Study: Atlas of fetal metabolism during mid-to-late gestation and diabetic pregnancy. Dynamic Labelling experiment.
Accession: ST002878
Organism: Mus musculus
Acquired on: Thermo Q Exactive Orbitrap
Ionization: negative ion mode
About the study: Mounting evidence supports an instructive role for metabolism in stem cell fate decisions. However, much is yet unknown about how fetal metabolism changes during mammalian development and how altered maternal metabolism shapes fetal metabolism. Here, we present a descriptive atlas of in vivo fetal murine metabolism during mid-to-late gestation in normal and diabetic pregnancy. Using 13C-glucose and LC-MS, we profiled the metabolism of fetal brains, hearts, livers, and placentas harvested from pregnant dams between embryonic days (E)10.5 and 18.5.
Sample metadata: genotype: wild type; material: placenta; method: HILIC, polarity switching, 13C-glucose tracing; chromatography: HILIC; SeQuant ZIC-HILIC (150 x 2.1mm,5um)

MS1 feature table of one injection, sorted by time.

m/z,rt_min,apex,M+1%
159.1011,14.32,8.8e3,-
244.1653,14.38,3.9e4,-
304.8997,14.38,1.9e4,-
210.9302,14.38,1.3e4,-
417.9736,14.44,3.1e4,-
199.0055,14.44,1.5e4,-
201.0867,14.44,1.5e4,-
523.9372,14.44,1.1e4,-
180.9246,14.44,1.1e4,-
347.9861,14.44,1.0e4,-
368.8820,14.44,6.8e3,-
209.1006,14.50,1.0e5,-
315.0649,14.50,3.7e4,-
192.0739,14.50,3.7e4,-
249.0933,14.50,3.6e4,-
170.0920,14.50,3.6e4,-
355.0572,14.50,1.9e4,-
257.9236,14.50,1.2e4,-
293.0833,14.50,9.8e3,-
321.8939,14.50,8.6e3,-
194.9384,14.55,3.2e4,-
421.0290,14.55,1.5e4,-
286.9108,14.55,1.3e4,-
133.0585,14.55,7.2e3,-
116.0783,14.55,7.0e3,-
208.9332,14.61,2.8e4,-
134.8931,14.61,1.8e4,-
281.1069,14.61,1.2e4,-
166.0601,14.66,2.5e4,-
212.0923,14.66,7.9e3,-
271.2269,14.66,6.6e3,-
310.9011,14.72,8.5e3,-
298.9123,14.83,3.2e4,-
393.9550,14.83,1.4e4,-
229.9340,14.83,1.0e4,-
149.0592,14.83,7.9e3,-
420.8529,14.89,1.6e4,-
307.9938,14.89,1.4e4,-
248.0788,14.89,7.1e3,-
374.8513,14.89,6.8e3,-
122.0343,14.94,3.6e4,-
361.0025,14.94,8.5e3,-
144.0650,14.94,8.1e3,-
154.0494,14.94,7.4e3,-
483.9450,15.00,2.0e4,-
258.9199,15.05,4.2e4,-
412.8609,15.05,1.0e4,-
242.1027,15.05,9.3e3,-
176.9278,15.05,8.5e3,-
272.8822,15.11,1.1e5,-
166.0602,15.11,2.8e4,-
197.9565,15.11,1.2e4,-
279.9054,15.11,9.5e3,-
326.8502,15.11,7.5e3,-
227.1640,15.11,6.6e3,-
380.8608,15.17,1.2e4,-
250.0355,15.17,9.9e3,-
461.1580,15.17,9.1e3,-
350.8590,15.23,1.4e4,-
456.8258,15.23,9.9e3,-
582.7808,15.23,8.8e3,-
228.0877,15.23,8.5e3,-
274.9240,15.23,7.3e3,-
139.9365,15.28,1.0e4,-
196.9087,15.28,9.7e3,-
178.0528,15.28,8.7e3,-
136.9350,15.28,8.7e3,-
292.1908,15.28,7.7e3,-
94.9824,15.34,1.9e4,-
274.8796,15.34,1.3e4,-
327.9838,15.34,1.2e4,-
262.9183,15.34,1.0e4,-
338.8631,15.34,8.1e3,-
126.0182,15.34,7.7e3,-
122.0343,15.39,4.6e4,-
280.9018,15.39,3.2e4,-
520.8068,15.39,1.8e4,-
358.8790,15.45,1.2e4,-
242.8718,15.45,8.2e3,-
536.7827,15.45,7.9e3,-
288.0693,15.45,7.7e3,-
166.0455,15.50,1.6e4,-
290.8872,15.50,1.3e4,-
264.1594,15.50,8.9e3,-
452.7993,15.50,8.0e3,-
296.9068,15.50,7.7e3,-
239.8701,15.56,7.0e3,-
343.8690,15.62,1.2e4,-
250.0355,15.62,1.0e4,-
162.8920,15.62,9.7e3,-
448.8364,15.62,7.4e3,-
192.1016,15.62,6.7e3,-
166.0602,15.68,2.9e4,-
297.2422,15.68,1.0e4,-
398.8388,15.68,8.5e3,-
507.9607,15.68,8.3e3,-
76.9809,15.68,7.8e3,-
203.0921,15.68,7.6e3,-
374.8513,15.68,7.0e3,-
87.0549,15.68,6.6e3,-
